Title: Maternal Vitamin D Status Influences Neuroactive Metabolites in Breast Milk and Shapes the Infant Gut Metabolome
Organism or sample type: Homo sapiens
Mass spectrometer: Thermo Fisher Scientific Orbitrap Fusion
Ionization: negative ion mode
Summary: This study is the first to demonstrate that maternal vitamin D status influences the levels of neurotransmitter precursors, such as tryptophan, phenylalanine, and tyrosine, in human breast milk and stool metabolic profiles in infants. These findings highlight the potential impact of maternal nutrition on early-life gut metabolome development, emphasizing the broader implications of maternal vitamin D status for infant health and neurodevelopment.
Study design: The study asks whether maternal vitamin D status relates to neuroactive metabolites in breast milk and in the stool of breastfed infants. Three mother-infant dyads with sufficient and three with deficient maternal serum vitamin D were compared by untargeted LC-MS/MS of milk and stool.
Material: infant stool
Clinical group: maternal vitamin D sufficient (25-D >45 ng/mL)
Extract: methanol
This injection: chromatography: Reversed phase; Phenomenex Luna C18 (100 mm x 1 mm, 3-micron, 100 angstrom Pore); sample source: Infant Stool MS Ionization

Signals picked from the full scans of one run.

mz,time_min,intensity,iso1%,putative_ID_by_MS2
315.2538,21.26,1.5e5,18,
116.9285,21.31,3.9e5,-,
116.9285,21.34,3.9e5,-,
158.0823,21.40,1.4e5,-,
623.3795,21.42,2.2e5,41,
116.9285,21.47,3.9e5,-,
116.9285,21.53,4.0e5,-,
540.3308,21.53,1.5e5,27,
235.9261,21.55,2.8e5,-,
158.0823,21.57,1.5e5,-,
116.9284,21.65,4.0e5,-,
158.0823,21.71,1.4e5,-,
116.9285,21.76,4.0e5,-,
158.0823,21.78,1.5e5,-,
116.9285,21.81,4.0e5,-,
116.9285,21.85,3.7e5,-,
277.1445,21.85,2.0e5,-,
443.1743,21.86,3.3e5,23,
452.2781,21.90,1.9e5,19,LPE 16:0; C21H44NO7P [M-H]-
116.9285,21.94,3.4e5,-,
540.3309,21.98,3.8e6,28,
158.0823,22.06,1.3e5,-,
116.9284,22.19,4.1e5,-,
158.0823,22.19,1.5e5,-,
116.9285,22.22,4.2e5,-,
116.9284,22.29,4.2e5,-,
207.1026,22.31,1.8e5,15,
116.9285,22.35,4.0e5,-,
116.9284,22.37,4.2e5,-,
158.0823,22.38,1.3e5,-,
116.9285,22.41,4.2e5,-,
158.0823,22.43,1.4e5,-,
295.2277,22.46,4.6e5,19,
116.9285,22.58,4.2e5,-,
116.9285,22.65,4.3e5,-,
116.9285,22.79,4.3e5,-,
319.2275,22.85,1.6e5,-,
116.9285,22.87,4.4e5,-,
158.0823,22.95,1.4e5,-,
158.0823,22.98,1.3e5,-,
158.0823,23.10,1.3e5,-,
158.0823,23.15,1.3e5,-,
116.9285,23.21,4.4e5,-,
384.3116,23.39,3.2e5,23,
158.0823,23.39,1.3e5,-,
343.2274,23.48,2.3e5,23,
116.9285,23.51,4.3e5,-,
319.2275,23.56,4.4e5,21,
158.0823,23.60,1.3e5,-,
116.9285,23.63,4.3e5,-,
537.3281,23.66,2.7e5,28,
462.9631,23.66,1.1e6,-,
418.9731,23.66,1.8e5,-,
116.9285,23.67,4.5e5,-,
116.9285,23.69,4.1e5,-,
116.9285,23.86,4.4e5,-,
116.9285,23.99,4.3e5,-,
383.1530,24.03,2.0e5,-,
116.9285,24.12,4.1e5,-,
537.3281,24.16,2.5e5,28,
116.9285,24.19,4.2e5,-,
116.9285,24.29,4.6e5,-,
116.9285,24.36,4.4e5,-,
465.2856,24.46,1.3e5,33,
480.3095,24.54,4.6e5,25,
116.9285,24.55,3.6e5,-,
250.1449,24.58,1.5e5,-,
568.3615,24.66,2.0e6,30,LPC 18:0; C26H54NO7P [M+HCOO]-
116.9285,24.73,3.5e5,-,
116.9284,24.74,3.7e5,-,
116.9285,24.81,3.5e5,-,
299.2590,24.85,5.1e6,20,
599.5252,24.85,9.2e5,41,
116.9285,24.85,3.6e5,-,
335.2356,24.85,1.5e5,17,
367.2461,24.92,1.4e5,20,
116.9285,24.93,3.2e5,-,
116.9284,24.98,3.9e5,-,
116.9284,25.06,4.3e5,-,
116.9285,25.19,4.1e5,-,
116.9284,25.23,4.1e5,-,
116.9285,25.29,4.2e5,-,
116.9285,25.36,3.7e5,-,
116.9285,25.40,4.0e5,-,
116.9285,25.44,3.8e5,-,
116.9285,25.52,4.1e5,-,
116.9285,25.59,3.9e5,-,
411.1844,25.62,2.5e5,-,
116.9285,25.71,4.1e5,-,
116.9285,25.73,3.8e5,-,
116.9285,25.75,3.7e5,-,
116.9285,25.78,3.7e5,-,
116.9284,25.91,3.6e5,-,
116.9285,25.93,3.8e5,-,
116.9285,26.01,3.3e5,-,
116.9285,26.19,3.3e5,-,
116.9285,26.22,3.3e5,-,
116.9284,26.26,3.4e5,-,
116.9285,26.29,2.6e5,-,
116.9285,26.34,2.8e5,-,
417.2855,26.43,2.0e5,25,
116.9285,26.59,2.9e5,-,
471.2421,26.62,1.4e6,28,
319.9828,26.62,1.5e5,3,
116.9285,26.83,2.8e5,-,
116.9285,26.93,2.8e5,-,
116.9284,27.00,2.3e5,-,
443.3012,27.05,6.5e5,27,
116.9285,27.05,2.5e5,-,
116.9284,27.09,2.5e5,-,
116.9285,27.14,2.4e5,-,
116.9284,27.19,2.2e5,-,
116.9284,27.26,2.2e5,-,
471.2421,27.28,3.2e5,-,
116.9284,27.28,2.1e5,-,
116.9284,27.41,2.3e5,-,
116.9284,27.44,1.9e5,-,
116.9284,27.52,2.0e5,-,
116.9285,27.58,1.5e5,-,
116.9284,27.60,1.9e5,-,
116.9285,27.65,1.5e5,-,
116.9285,27.73,1.5e5,-,
116.9284,27.77,1.8e5,-,
379.1578,28.06,2.8e5,17,
134.8946,28.06,2.0e5,-,
116.9284,28.06,1.7e5,-,
362.9692,28.31,5.2e6,8,
318.9794,28.31,3.2e6,6,
168.9894,28.31,3.5e5,-,
212.9792,28.31,4.4e5,5,
212.9792,28.60,3.0e5,4,
212.9792,28.65,3.1e5,-,
319.9828,28.75,1.8e5,-,
168.9894,28.75,1.5e5,-,
212.9792,28.79,3.5e5,4,
362.9692,28.80,6.6e6,7,
318.9794,28.81,3.3e6,6,
212.9792,28.94,2.6e5,-,
362.9692,29.01,5.3e6,7,
212.9792,29.01,3.2e5,3,
168.9894,29.01,2.1e5,-,
318.9795,29.04,3.6e6,7,
319.9828,29.10,1.9e5,-,
212.9792,29.16,2.3e5,-,
168.9894,29.16,1.6e5,-,
375.2932,29.28,1.4e5,-,
255.2330,29.29,1.8e5,17,
212.9792,29.32,1.6e5,-,
617.4817,29.36,2.6e5,46,
519.3907,29.36,1.5e5,30,
362.9692,29.39,5.5e6,7,
318.9795,29.39,3.7e6,6,
355.1578,29.39,1.4e6,17,
134.8946,29.39,2.7e5,-,
168.9894,29.39,1.9e5,-,
212.9792,29.40,2.7e5,-,
212.9792,29.45,2.7e5,-,
362.9692,29.54,7.6e6,-,
318.9794,29.54,3.3e6,6,
168.9894,29.54,2.0e5,-,
134.8948,29.56,1.6e5,-,
134.8946,29.57,1.8e5,-,
212.9792,29.58,2.5e5,-,
144.9234,29.58,1.2e5,-,
134.8946,29.61,2.1e5,-,
381.1735,29.62,1.3e6,21,
168.9894,29.62,1.7e5,-,
281.2486,29.65,3.4e5,18,
617.4817,29.66,2.0e5,-,
212.9792,29.68,3.2e5,5,
144.9234,29.68,1.3e5,-,
363.9725,29.74,4.4e5,-,
212.9792,29.74,1.6e5,-,
134.8946,29.78,1.8e5,-,
144.9234,29.78,1.3e5,-,
212.9792,29.80,2.3e5,-,
212.9792,29.88,2.6e5,5,
168.9894,29.88,2.2e5,-,
134.8946,29.88,1.5e5,-,
168.9894,29.98,1.7e5,-,
318.9795,30.00,3.2e6,6,
134.8946,30.00,1.4e5,-,
362.9692,30.05,7.5e6,7,
212.9792,30.05,2.8e5,-,
168.9894,30.05,2.0e5,-,
212.9792,30.13,2.2e5,6,
168.9894,30.13,1.4e5,-,
318.9795,30.16,4.1e6,6,
362.9692,30.22,6.4e6,8,
212.9792,30.22,2.3e5,5,
168.9894,30.22,1.8e5,3,
212.9792,30.34,2.3e5,-,
318.9794,30.38,4.7e6,6,
212.9792,30.42,2.4e5,-,
168.9894,30.42,1.6e5,-,
212.9792,30.49,1.8e5,-,
318.9795,30.58,3.9e6,6,
212.9792,30.61,1.8e5,-,
318.9794,30.67,3.8e6,6,
212.9792,30.70,1.8e5,-,
168.9894,30.71,1.4e5,4,
318.9794,30.73,5.4e6,6,
362.9692,30.85,6.2e6,8,
212.9792,30.86,2.0e5,4,
168.9894,30.88,1.8e5,-,
318.9795,30.88,4.4e6,6,
168.9894,30.99,1.5e5,-,
212.9792,31.00,2.1e5,-,
363.9725,31.10,3.3e5,7,
212.9792,31.10,1.5e5,-,
318.9795,31.16,2.6e6,6,
212.9792,31.25,1.4e5,-,
212.9792,31.39,2.1e5,5,
168.9894,31.39,1.6e5,-,
318.9795,31.41,3.2e6,6,
212.9792,31.42,2.0e5,-,
168.9894,31.42,1.6e5,-,
212.9792,31.53,2.3e5,4,
168.9894,31.54,1.6e5,3,
362.9692,31.54,6.8e6,7,
319.9828,31.54,2.3e5,-,
318.9794,31.68,4.0e6,6,
212.9792,31.70,2.7e5,5,
362.9692,31.71,5.8e6,7,
168.9894,31.71,1.8e5,4,
212.9792,31.75,2.4e5,-,
212.9792,31.87,2.3e5,-,
168.9894,31.87,1.7e5,-,
212.9792,31.93,1.3e5,-,
384.1916,31.99,4.1e5,12,
212.9792,32.05,1.7e5,-,
383.1891,32.09,1.7e6,-,
617.4817,32.09,2.4e5,40,
283.2642,32.09,2.0e5,19,
319.9828,32.13,1.5e5,-,
212.9792,32.18,1.9e5,-,
318.9795,32.24,3.7e6,6,
134.8946,32.24,1.7e5,-,
168.9894,32.24,1.6e5,-,
134.8946,32.33,1.5e5,-,
362.9692,32.36,6.8e6,8,
212.9792,32.36,3.3e5,4,
168.9894,32.36,2.8e5,4,
318.9794,32.37,2.9e6,6,
134.8946,32.37,1.5e5,-,
212.9792,32.49,1.9e5,-,
362.9692,32.59,5.2e6,-,
212.9792,32.59,2.4e5,-,
168.9894,32.59,1.7e5,-,
144.9234,32.59,1.3e5,-,
318.9794,32.61,2.3e6,6,
362.9692,32.62,4.7e6,7,
212.9792,32.62,2.8e5,-,
168.9894,32.62,1.9e5,-,
212.9792,32.74,3.8e5,4,
168.9894,32.74,2.5e5,4,
318.9795,32.78,1.9e6,6,
318.9795,32.84,3.3e6,6,
212.9792,32.85,3.0e5,4,
212.9792,32.94,2.4e5,4,
168.9894,32.94,1.6e5,-,
318.9795,32.99,2.1e6,7,
212.9792,33.00,1.9e5,-,
318.9795,33.05,2.5e6,6,
362.9692,33.06,4.5e6,7,
212.9792,33.06,2.5e5,-,
318.9794,33.09,2.2e6,6,
362.9692,33.10,3.6e6,7,
168.9894,33.10,1.4e5,-,
212.9792,33.10,2.1e5,-,
362.9692,33.16,5.1e6,7,
318.9795,33.16,2.0e6,-,
168.9894,33.16,2.2e5,-,
212.9792,33.16,2.7e5,-,
212.9792,33.23,1.7e5,4,
318.9794,33.26,2.0e6,6,
212.9792,33.29,2.2e5,-,
363.9725,33.29,2.2e5,-,
168.9894,33.29,1.5e5,-,
362.9692,33.44,2.7e6,8,
318.9794,33.44,1.7e6,7,
168.9894,33.44,1.5e5,3,
212.9792,33.55,1.9e5,4,
362.9692,33.55,2.3e6,8,
362.9692,33.69,1.6e6,-,
318.9795,33.69,1.3e6,6,
212.9792,33.81,1.4e5,-,
362.9692,33.86,2.1e6,7,
318.9795,33.86,1.6e6,6,
318.9794,33.89,1.2e6,5,
362.9692,33.97,1.1e6,8,
318.9794,33.97,7.4e5,6,
318.9794,34.03,1.0e6,-,
362.9692,34.06,1.7e6,7,
212.9792,34.06,1.6e5,-,
362.9692,34.14,1.8e6,7,
318.9795,34.15,1.2e6,6,
362.9692,34.36,1.3e6,8,
318.9795,34.36,9.8e5,6,
362.9692,34.57,1.7e6,7,
318.9795,34.57,1.1e6,6,
362.9692,34.61,1.4e6,7,
318.9795,34.61,7.6e5,6,
362.9692,34.70,2.5e6,7,
212.9792,34.70,1.9e5,-,
362.9692,34.74,2.1e6,8,
318.9794,34.74,8.4e5,-,
212.9792,34.78,1.2e5,-,
318.9794,34.87,2.0e6,6,
212.9792,34.90,1.4e5,-,
168.9894,35.25,3.4e5,-,
174.9561,35.26,2.1e5,-,
116.9284,35.33,3.1e5,-,
116.9284,35.37,3.2e5,-,
462.9632,35.40,1.3e5,12,
116.9285,35.42,3.5e5,-,
116.9284,35.45,3.4e5,-,
158.0823,35.46,1.5e5,-,
116.9284,35.48,3.5e5,-,
318.9795,35.53,6.6e6,6,
362.9692,35.59,1.3e7,7,
116.9284,35.59,3.2e5,-,
116.9284,35.67,3.1e5,-,
116.9285,35.72,2.9e5,-,
116.9284,35.85,2.9e5,-,
146.9386,35.89,1.3e5,-,
207.9311,35.92,1.2e5,-,
146.9386,35.94,1.3e5,-,
207.9312,35.95,1.4e5,-,
158.0823,35.99,1.9e5,-,
146.9386,36.10,1.4e5,-,
207.9312,36.14,1.6e5,-,
190.9284,36.25,2.5e5,-,
207.9312,36.30,1.8e5,-,
146.9386,36.34,1.4e5,4,
207.9312,36.36,1.8e5,-,
307.8558,36.44,2.2e5,4,
207.9312,36.48,1.9e5,-,
145.9307,36.52,2.8e5,-,
233.9308,36.52,1.3e5,-,
168.9894,36.57,8.5e5,4,
207.9311,36.60,2.0e5,-,
235.9261,36.65,1.8e6,-,
352.8532,36.67,3.1e5,5,
146.9386,36.77,1.3e5,-,
207.9312,36.81,2.0e5,-,
158.0823,36.96,2.4e5,-,
116.9285,37.11,1.8e5,-,
207.9311,37.17,1.8e5,-,
116.9284,37.35,1.7e5,-,
207.9311,37.38,1.4e5,-,
225.8973,37.43,2.3e5,-,
207.8367,37.43,1.6e5,-,
195.8109,37.43,2.4e5,-,
197.8080,37.44,3.1e5,-,
205.8397,37.45,1.7e5,-,
199.8051,37.45,1.6e5,-,
116.9285,37.54,1.5e5,-,
207.9311,37.57,1.3e5,-,
207.9312,37.65,1.4e5,-,
116.9285,37.70,1.5e5,-,
241.8990,37.71,1.3e5,3,
252.9163,37.73,1.3e5,-,
145.9307,37.76,1.4e5,-,
158.0823,37.85,2.1e5,-,
116.9284,37.87,1.4e5,-,
145.9307,37.92,1.5e5,-,
158.0823,37.95,2.3e5,-,
145.9309,37.97,1.3e5,-,
116.9285,38.04,1.3e5,-,
116.9285,38.08,1.2e5,-,
158.0823,38.16,2.2e5,-,
145.9307,38.30,1.2e5,-,
158.0823,38.34,2.1e5,-,
116.9284,38.34,1.3e5,-,
135.9709,38.44,1.6e5,-,
135.9709,38.51,1.2e5,-,
158.0823,38.65,2.1e5,-,
158.0823,39.08,2.1e5,-,
158.0823,39.23,2.1e5,-,
